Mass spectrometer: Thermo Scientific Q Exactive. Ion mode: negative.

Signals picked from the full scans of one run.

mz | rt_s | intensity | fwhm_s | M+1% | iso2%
129.728 | 579 | 4.3e4 | 14 | - | -
105.038 | 580 | 4.3e5 | 31 | - | -
389.128 | 580 | 9.2e4 | 11 | - | -
328.069 | 580 | 6.9e4 | 22 | - | -
307.047 | 580 | 6.6e4 | 13 | - | -
136.040 | 580 | 6.5e4 | 28 | - | -
112.040 | 580 | 6.3e4 | 10 | - | -
116.043 | 580 | 5.4e4 | 47 | - | -
212.189 | 580 | 5.3e4 | 13 | - | -
103.004 | 580 | 5.2e4 | 54 | - | -
272.099 | 582 | 3.8e5 | 20 | 13 | -
281.249 | 582 | 2.3e5 | 180 | - | -
276.044 | 582 | 1.4e5 | 15 | - | -
265.148 | 582 | 9.7e4 | 17 | - | -
310.042 | 582 | 6.7e4 | 18 | - | -
289.080 | 582 | 6.0e4 | 25 | - | -
370.080 | 582 | 5.8e4 | 10 | - | -
312.038 | 582 | 4.7e4 | 21 | - | -
192.105 | 582 | 4.3e4 | 13 | - | -
441.153 | 582 | 4.1e4 | 8 | - | -
246.066 | 583 | 2.2e5 | 21 | - | -
135.971 | 583 | 1.3e5 | 112 | - | -
136.863 | 583 | 9.8e4 | 14 | - | -
190.043 | 583 | 7.6e4 | 13 | - | -
142.051 | 583 | 7.2e4 | 6 | - | -
141.056 | 583 | 5.3e4 | 25 | - | -
352.030 | 583 | 3.8e4 | 11 | - | -
114.936 | 584 | 5.2e4 | 8 | - | -
129.050 | 584 | 4.5e4 | 8 | - | -
354.102 | 584 | 4.5e4 | 18 | - | -
163.040 | 584 | 4.0e4 | 10 | - | -
274.096 | 586 | 4.1e4 | 8 | - | -
149.024 | 586 | 3.9e4 | 75 | - | -
133.050 | 587 | 1.3e5 | 31 | - | -
131.071 | 587 | 8.6e4 | 114 | - | -
146.046 | 587 | 5.2e4 | 20 | - | -
294.904 | 587 | 4.8e4 | 39 | - | -
215.129 | 587 | 4.4e4 | 20 | - | -
98.949 | 587 | 4.0e4 | 36 | - | -
158.939 | 589 | 7.3e4 | 14 | - | -
310.935 | 589 | 4.4e4 | 38 | - | -
213.015 | 589 | 4.0e4 | 48 | - | -
143.991 | 590 | 1.2e5 | 60 | - | -
175.984 | 590 | 9.0e4 | 35 | - | -
328.984 | 590 | 3.8e4 | 41 | - | -
141.071 | 591 | 1.5e5 | 17 | - | -
301.121 | 591 | 9.8e4 | 11 | - | -
206.002 | 594 | 1.2e5 | 21 | - | -
143.021 | 594 | 1.1e5 | 180 | - | -
126.031 | 594 | 6.3e4 | 74 | - | -
217.106 | 594 | 3.9e4 | 6 | - | -
312.050 | 594 | 3.9e4 | 13 | - | -
112.052 | 596 | 3.4e5 | 20 | - | -
148.102 | 596 | 2.1e5 | 10 | - | -
235.974 | 596 | 7.6e4 | 33 | - | -
264.022 | 596 | 6.8e4 | 20 | - | -
244.032 | 596 | 4.6e4 | 20 | - | -
105.038 | 597 | 3.8e5 | 43 | - | -
233.021 | 597 | 2.8e5 | 21 | - | -
324.006 | 597 | 1.8e5 | 20 | - | -
140.964 | 597 | 1.6e5 | 23 | - | -
326.001 | 597 | 7.5e4 | 19 | - | -
270.040 | 597 | 7.0e4 | 17 | - | -
294.001 | 597 | 6.6e4 | 20 | - | -
232.026 | 597 | 6.5e4 | 34 | - | -
346.026 | 597 | 4.5e4 | 21 | - | -
197.020 | 597 | 4.2e4 | 68 | - | -
105.989 | 598 | 3.7e5 | 135 | - | -
218.006 | 598 | 2.7e5 | 50 | - | -
236.971 | 598 | 1.7e5 | 52 | - | -
319.077 | 598 | 1.6e5 | 16 | - | -
149.043 | 598 | 1.6e5 | 20 | - | -
100.040 | 598 | 1.2e5 | 27 | - | -
306.033 | 598 | 9.9e4 | 20 | - | -
222.012 | 598 | 7.8e4 | 23 | - | -
149.041 | 598 | 6.2e4 | 21 | - | -
188.036 | 600 | 1.4e5 | 23 | - | -
126.020 | 600 | 1.1e5 | 33 | - | -
94.005 | 600 | 9.1e4 | 112 | - | -
290.056 | 600 | 8.5e4 | 20 | - | -
207.999 | 600 | 4.1e4 | 17 | - | -
148.101 | 601 | 2.1e5 | 9 | - | -
144.030 | 601 | 1.9e5 | 38 | - | -
147.986 | 603 | 1.8e5 | 9 | - | -
141.070 | 603 | 1.7e5 | 9 | - | -
140.963 | 603 | 1.6e5 | 9 | - | -
115.004 | 603 | 1.3e5 | 11 | - | -
220.996 | 603 | 9.1e4 | 27 | - | -
99.009 | 603 | 5.8e4 | 59 | - | -
202.026 | 604 | 2.6e5 | 34 | 16 | 8
299.006 | 604 | 8.9e4 | 26 | - | -
283.029 | 604 | 6.3e4 | 28 | - | -
236.992 | 604 | 5.2e4 | 31 | - | -
157.070 | 606 | 3.8e4 | 41 | - | -
130.040 | 607 | 4.1e5 | 7 | 4 | -
148.102 | 607 | 1.3e5 | 9 | - | -
123.989 | 607 | 9.8e4 | 43 | - | -
280.957 | 607 | 4.3e4 | 39 | - | -
130.135 | 609 | 4.3e5 | 9 | - | -
228.932 | 609 | 1.4e5 | 46 | - | -
